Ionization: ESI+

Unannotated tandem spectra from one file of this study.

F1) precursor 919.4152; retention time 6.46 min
104.0362;96
119.7276;100
124.7309;96
141.5374;97
223.8127;92
236.1334;99

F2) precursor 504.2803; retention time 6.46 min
67.0548;36
79.0547;33
93.0707;99
119.0854;100
123.1170;71
161.1326;69

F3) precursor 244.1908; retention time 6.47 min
160.0462;100

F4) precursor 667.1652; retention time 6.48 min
96.7639;90
245.3330;100

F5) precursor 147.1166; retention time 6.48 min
82.1400;100

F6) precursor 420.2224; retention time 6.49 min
81.0704;100
137.1324;29

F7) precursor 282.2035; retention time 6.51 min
73.0469;10
85.0289;19
123.0806;10
139.0393;53
207.1009;28
282.2034;100

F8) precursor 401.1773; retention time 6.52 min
178.9169;100

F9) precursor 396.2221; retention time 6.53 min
85.0289;100
127.0391;63
214.9224;34

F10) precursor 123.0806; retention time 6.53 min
75.6689;100

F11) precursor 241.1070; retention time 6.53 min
68.9976;7
69.0706;12
79.0548;12
91.0547;5
95.0859;11
97.0652;10
109.0287;24
125.0235;100
137.0234;7
139.0754;7
155.0339;44
187.0757;7
205.0860;11

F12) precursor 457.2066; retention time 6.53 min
67.0549;13
81.0341;54
109.0287;39
123.0807;22
191.1430;100

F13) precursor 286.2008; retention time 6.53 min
117.0341;41
133.0649;100
137.0235;58
271.0581;78

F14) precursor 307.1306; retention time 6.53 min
69.0708;24
81.0706;60
145.0286;32
163.0390;100

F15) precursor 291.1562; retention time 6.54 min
71.0862;47
93.0318;86
129.0699;100
207.1390;98

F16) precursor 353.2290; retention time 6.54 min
67.0547;36
84.0451;100
130.0497;48
178.1224;25
211.8648;23

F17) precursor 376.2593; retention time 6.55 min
191.1176;31
260.1515;25
275.1754;100

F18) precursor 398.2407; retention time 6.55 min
81.6453;32
82.0654;100

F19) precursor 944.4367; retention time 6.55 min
85.4865;88
140.4948;100

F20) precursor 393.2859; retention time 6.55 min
57.0705;100
118.1468;32
209.1289;40
222.9402;32

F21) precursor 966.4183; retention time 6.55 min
91.2477;100

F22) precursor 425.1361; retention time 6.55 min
285.0565;34
289.0518;100

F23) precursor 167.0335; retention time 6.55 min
55.0549;13
67.0185;100
79.0186;13
107.0496;14
111.0444;71
135.0440;6
152.0104;9
165.0699;11

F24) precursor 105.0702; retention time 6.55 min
103.0546;100

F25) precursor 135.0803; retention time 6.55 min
55.3372;100

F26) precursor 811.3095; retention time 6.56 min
116.8915;89
190.2056;100

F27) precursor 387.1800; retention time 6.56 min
73.0473;8
95.0496;20
103.0547;100
116.3397;5

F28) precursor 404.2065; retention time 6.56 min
69.0341;90
93.0703;100

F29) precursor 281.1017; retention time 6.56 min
119.0495;100
266.9994;5

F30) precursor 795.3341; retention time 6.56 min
108.1290;100
